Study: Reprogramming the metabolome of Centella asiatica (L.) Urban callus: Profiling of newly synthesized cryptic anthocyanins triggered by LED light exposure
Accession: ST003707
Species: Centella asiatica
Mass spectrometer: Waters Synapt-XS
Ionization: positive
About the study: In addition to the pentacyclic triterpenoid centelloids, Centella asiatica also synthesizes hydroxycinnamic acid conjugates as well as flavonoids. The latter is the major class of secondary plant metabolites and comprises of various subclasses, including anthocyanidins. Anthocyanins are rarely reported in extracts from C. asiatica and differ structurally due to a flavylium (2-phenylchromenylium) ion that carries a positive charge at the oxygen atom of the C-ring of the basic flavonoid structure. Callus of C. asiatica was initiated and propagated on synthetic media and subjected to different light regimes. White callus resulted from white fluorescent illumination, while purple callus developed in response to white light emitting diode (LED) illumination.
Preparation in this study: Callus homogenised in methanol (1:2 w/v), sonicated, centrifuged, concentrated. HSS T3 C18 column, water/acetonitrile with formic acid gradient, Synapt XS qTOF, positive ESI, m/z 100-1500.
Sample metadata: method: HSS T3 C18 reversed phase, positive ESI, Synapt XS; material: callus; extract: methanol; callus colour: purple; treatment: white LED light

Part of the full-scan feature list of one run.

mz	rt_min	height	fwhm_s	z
393.258	17.99	3.1e2	1	-
261.153	17.99	2.8e2	2	-
532.270	17.99	2.4e2	1	-
148.099	17.99	7.2e2	1	-
263.111	17.99	5.7e2	1	-
146.992	17.99	3.3e2	2	-
709.533	17.99	3.1e2	2	1
194.133	17.99	3.1e2	1	-
731.527	17.99	2.4e2	1	-
347.256	17.99	3.3e2	1	-
177.127	17.99	2.8e2	1	-
398.204	17.99	2.6e2	1	-
182.155	18.00	5.1e2	1	-
217.123	18.00	4.0e2	3	-
296.992	18.00	2.9e2	2	-
192.077	18.01	7.2e2	2	-
125.996	18.01	4.9e2	2	-
152.048	18.01	3.5e2	1	-
600.543	18.01	2.3e2	1	-
153.044	18.01	2.3e2	2	-
223.033	18.01	5.8e2	2	-
243.022	18.01	5.8e2	1	-
209.120	18.01	4.0e2	1	-
201.991	18.01	3.7e2	1	-
140.000	18.01	3.1e2	1	-
236.970	18.01	2.4e2	2	-
184.014	18.01	3.7e2	2	-
190.996	18.01	3.4e2	2	-
575.543	18.01	3.3e2	3	-
245.018	18.01	2.5e2	1	-
141.994	18.01	2.4e2	1	-
218.998	18.02	5.2e2	3	-
181.030	18.02	2.9e2	1	-
264.975	18.02	5.5e2	4	-
139.997	18.02	2.6e2	1	-
216.000	18.03	3.1e2	1	-
214.001	18.03	2.2e2	2	-
306.005	18.03	2.4e2	3	-
233.972	18.04	2.2e2	4	-
158.106	18.05	2.2e2	1	-
166.108	18.06	3.2e2	4	-
200.003	18.06	2.6e2	3	-
280.115	18.06	2.5e2	3	-
187.138	18.06	2.2e2	2	-
174.141	18.07	3.0e2	14	-
209.119	18.07	2.4e2	3	-
229.160	18.07	2.4e2	4	-
171.162	18.09	4.3e2	5	-
359.267	18.09	2.8e2	6	-
200.003	18.09	2.2e2	2	-
185.001	18.10	2.3e2	2	-
224.142	18.10	2.4e2	5	-
187.141	18.11	3.9e2	5	-
496.902	18.11	3.5e2	5	-
191.009	18.12	2.2e2	3	-
298.980	18.13	2.8e2	2	-
257.952	18.13	5.6e2	2	-
281.954	18.13	5.4e2	2	-
322.982	18.13	3.0e2	2	-
521.868	18.13	2.7e2	2	-
158.109	18.13	2.2e2	8	-
279.183	18.13	2.6e2	3	-
553.866	18.13	2.3e2	1	-
360.933	18.14	2.8e2	2	-
496.890	18.14	2.2e2	2	-
171.162	18.15	4.8e2	5	-
387.969	18.15	2.3e2	3	-
264.975	18.16	4.0e2	5	-
187.140	18.17	3.1e2	9	-
247.183	18.18	2.8e2	5	-
354.311	18.19	3.3e2	5	-
247.187	18.20	2.6e2	4	-
280.114	18.23	2.5e2	5	-
264.978	18.25	3.4e2	2	-
158.107	18.27	2.1e2	3	-
174.142	18.28	2.5e2	4	-
223.945	18.28	2.3e2	6	-
171.162	18.29	3.6e2	11	-
354.312	18.30	3.2e2	13	-
199.044	18.30	2.8e2	7	-
264.977	18.31	3.2e2	7	-
224.148	18.32	2.7e2	4	-
182.998	18.35	3.3e2	3	-
158.014	18.36	4.0e2	23	-
223.946	18.37	2.6e2	5	-
174.142	18.39	2.3e2	7	-
163.011	18.40	2.8e2	8	-
158.973	18.42	7.5e2	28	-
191.008	18.42	7.0e2	24	-
183.002	18.44	2.2e2	2	-
354.314	18.47	2.3e2	4	-
187.141	18.48	2.8e2	15	-
224.145	18.49	3.2e2	10	-
174.140	18.56	2.7e2	8	-
280.117	18.58	3.0e2	8	-
182.999	18.58	2.3e2	6	-
182.998	18.64	2.9e2	3	-
224.141	18.67	2.6e2	1	-
182.999	18.70	2.4e2	7	-
280.117	18.76	2.7e2	2	-
